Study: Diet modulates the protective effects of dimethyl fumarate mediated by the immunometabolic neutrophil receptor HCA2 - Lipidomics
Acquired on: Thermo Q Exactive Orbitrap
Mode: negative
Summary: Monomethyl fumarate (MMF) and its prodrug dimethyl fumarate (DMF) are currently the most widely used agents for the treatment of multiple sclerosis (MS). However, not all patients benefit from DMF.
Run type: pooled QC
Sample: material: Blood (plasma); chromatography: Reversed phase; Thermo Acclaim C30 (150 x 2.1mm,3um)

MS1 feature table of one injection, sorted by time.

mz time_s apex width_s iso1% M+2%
734.5443 397 1.1e5 10 48 -
867.5200 397 4.7e4 13 87 22
724.5157 397 4.5e4 9 - -
761.5466 399 3.6e5 12 46 11
793.5042 399 1.8e5 12 51 18
688.5384 399 1.7e5 10 39 -
701.5246 399 1.2e5 10 50 -
474.3627 399 1.2e5 10 23 -
578.4199 399 8.8e4 13 36 -
905.5213 399 8.1e4 10 48 25
965.5101 399 3.9e4 10 - -
1470.8114 401 1.0e5 10 95 51
829.5342 401 6.4e4 12 59 -
520.3778 401 6.2e4 9 29 -
846.5304 401 3.9e4 33 71 -
610.4462 403 6.5e4 18 41 -
686.4661 403 6.3e4 11 - -
550.4250 403 6.0e4 15 36 -
1305.7547 405 2.8e5 10 76 26
1259.7481 405 9.9e4 9 78 -
1373.7403 405 8.2e4 9 66 34
1444.7977 405 7.4e4 12 65 63
884.5339 405 6.0e4 36 30 -
1441.7300 405 4.4e4 9 83 -
601.4719 405 4.1e4 9 - -
922.5623 406 1.8e5 14 66 20
529.4267 406 1.0e5 23 35 -
901.5460 406 8.3e4 14 54 -
1321.6954 406 6.1e4 9 69 -
551.4088 406 3.7e4 9 26 -
920.4691 408 7.8e4 12 63 -
830.4991 410 5.1e5 12 74 30
852.4809 410 1.1e5 10 53 -
730.5098 410 1.0e5 11 - -
988.4571 410 4.6e4 9 - -
772.5143 411 1.5e5 25 45 -
769.5032 411 1.4e5 15 62 -
611.4093 411 9.7e4 9 - -
621.4376 412 5.6e5 9 48 13
790.5669 412 1.0e5 12 - -
522.3928 412 9.3e4 9 - -
665.4638 412 8.2e4 9 - -
846.5859 412 7.7e4 21 53 -
868.5142 412 6.9e4 8 - -
687.4696 412 6.4e4 16 - -
815.6298 412 6.0e4 9 - -
845.4819 412 5.9e4 8 - -
833.5096 412 5.2e4 21 - -
923.4974 415 5.5e5 10 44 -
991.4847 415 4.8e5 10 40 -
1059.4721 415 3.3e5 10 48 -
686.5210 415 3.1e5 10 31 -
1127.4589 415 2.8e5 9 50 -
446.3762 415 2.1e5 13 - -
1195.4479 415 1.9e5 10 56 -
890.5183 415 1.9e5 13 57 -
843.5184 415 1.3e5 13 71 -
1532.8315 415 1.2e5 10 103 -
818.4984 415 1.1e5 15 - -
1026.4915 415 1.0e5 13 - -
1094.4771 415 1.0e5 10 - -
660.4611 415 7.7e4 13 - -
1331.4194 415 7.4e4 8 - -
709.5064 415 6.9e4 9 - -
913.4691 415 6.4e4 10 - -
869.5259 415 6.4e4 15 - -
940.4842 415 6.2e4 25 - -
967.5239 415 6.2e4 8 - -
937.5122 415 5.3e4 8 - -
604.4616 417 3.9e5 12 31 -
762.5072 417 2.3e5 15 50 -
1289.7568 417 2.1e5 11 52 -
732.5268 417 1.6e5 9 - -
958.5051 417 1.5e5 18 30 -
763.5613 417 8.4e4 27 - -
865.4671 417 7.6e4 9 - -
933.4553 417 7.0e4 10 - -
1008.4739 417 5.9e4 20 - -
586.4504 417 4.4e4 18 - -
1516.8367 420 5.2e5 9 65 36
900.5252 420 2.4e5 9 49 -
816.5404 420 2.0e5 17 - -
1036.4990 420 1.2e5 9 - -
1254.7651 421 2.3e5 9 78 -
652.4557 421 2.2e5 13 - -
806.4966 421 1.6e5 14 52 -
994.4468 421 1.5e5 13 - -
993.4906 421 1.1e5 16 - -
792.5391 421 6.6e4 30 - -
459.3265 421 5.0e4 27 - -
531.4414 421 4.4e4 29 - -
915.5989 424 6.9e5 9 69 22
1506.7531 424 6.5e5 11 72 40
1191.7705 424 4.3e5 13 74 33
969.6091 424 3.3e5 11 71 -
1574.7410 424 2.6e5 11 - -
858.4727 424 2.6e5 16 51 -
1189.7552 424 1.9e5 13 83 -
926.4614 424 1.7e5 16 67 -
838.5386 424 1.6e5 14 78 -
1576.7467 424 1.1e5 9 - -
925.5053 424 1.1e5 22 52 -
736.5219 424 9.5e4 20 - -
1485.9495 424 9.5e4 9 - -
1306.6976 424 6.5e4 14 - -
482.4292 424 6.2e4 18 - -
1228.7495 424 6.1e4 11 - -
294.1791 424 3.9e4 29 - -
749.5452 426 6.6e5 12 50 15
966.5475 426 4.3e5 14 49 -
916.5327 426 4.2e5 20 61 -
790.4849 426 4.1e5 13 41 -
984.5199 426 2.8e5 20 45 -
789.5271 426 2.6e5 25 30 -
1034.5349 426 2.6e5 14 58 -
689.5237 426 2.4e5 12 44 -
1354.7817 426 1.8e5 9 70 -
1120.4943 426 1.4e5 20 46 -
1170.5103 426 1.3e5 7 - -
1102.5246 426 1.2e5 12 70 -
592.4343 426 1.2e5 16 - -
817.5402 426 1.1e5 21 - -
600.4664 426 1.1e5 14 - -
1053.5087 426 9.8e4 23 - -
1188.4810 426 8.8e4 18 - -
1424.0497 426 8.8e4 9 - -
768.4811 426 8.3e4 12 - -
1130.4223 426 5.9e4 25 - -
1257.4732 426 5.3e4 24 - -
949.5123 429 7.7e5 14 50 -
1446.0995 429 2.5e5 7 67 -
1514.0897 429 1.9e5 9 94 -
842.5550 429 1.9e5 20 66 -
1582.0719 429 1.7e5 9 82 -
759.5665 429 1.4e5 11 - -
735.5205 429 1.2e5 9 - -
1650.0642 429 1.2e5 9 - -
1221.4609 429 1.1e5 16 - -
789.5761 429 1.1e5 12 - -
1031.5152 429 1.0e5 12 - -
712.5368 429 9.9e4 12 - -
1718.0493 429 9.3e4 9 - -
925.5494 429 7.0e4 9 - -
1044.5479 429 6.3e4 12 - -
1062.4359 429 6.3e4 21 - -
857.5620 429 6.1e4 12 - -
688.4923 431 6.9e5 16 47 -
1017.4999 431 4.9e5 14 53 -
1085.4871 431 3.5e5 14 64 -
844.5122 431 2.7e5 12 41 -
816.5009 431 2.7e5 14 40 -
884.4881 431 2.0e5 14 35 -
1153.4748 431 1.8e5 16 - -
819.5171 431 1.4e5 21 - -
762.5389 431 1.1e5 11 - -
871.4972 431 1.0e5 9 55 -
820.5684 431 9.8e4 21 - -
952.4765 431 9.7e4 20 - -
734.4768 431 9.1e4 7 - -
686.4744 431 8.3e4 11 - -
803.5080 431 7.6e4 12 - -
1099.5022 431 7.5e4 12 - -
895.5413 431 7.5e4 28 - -
378.1528 431 7.0e4 21 - -
966.4993 431 6.6e4 12 - -
993.5375 431 6.5e4 12 - -
1102.4691 431 5.5e4 9 - -
678.4721 431 5.4e4 12 - -
1061.5270 431 5.3e4 9 - -
1167.7005 433 7.1e5 12 67 31
1474.8267 433 5.9e5 12 73 31
794.4987 433 3.0e5 12 51 17
1052.5067 433 1.5e5 20 - -
1543.8155 433 1.2e5 12 - -
1236.6907 433 9.5e4 10 - -
1020.4628 433 9.0e4 14 - -
963.5285 433 7.8e4 25 - -
1567.0673 433 7.6e4 10 - -
1636.0553 433 6.9e4 12 - -
1007.4711 433 6.3e4 17 - -
1357.4352 433 4.3e4 12 - -
1151.7055 436 4.9e5 12 57 -
1127.7058 436 2.3e5 9 61 -
645.5104 436 1.9e5 12 41 -
1703.0438 436 5.1e4 10 - -
866.5167 438 5.9e5 14 53 -
670.5266 438 5.3e5 11 36 -
934.5045 438 4.9e5 14 53 -
716.5341 438 4.5e5 9 43 -
1002.4919 438 3.4e5 11 46 -
1396.7947 438 2.4e5 17 68 39
1070.4792 438 2.4e5 14 42 -
1081.7003 438 2.3e5 9 63 -
630.4778 438 1.8e5 11 48 -
1287.7433 438 1.8e5 11 69 -
1138.4676 438 1.6e5 14 57 -
1206.4563 438 1.3e5 9 58 -
760.5639 438 8.7e4 18 - -
736.4932 438 7.5e4 9 - -
1274.4408 438 5.3e4 9 - -
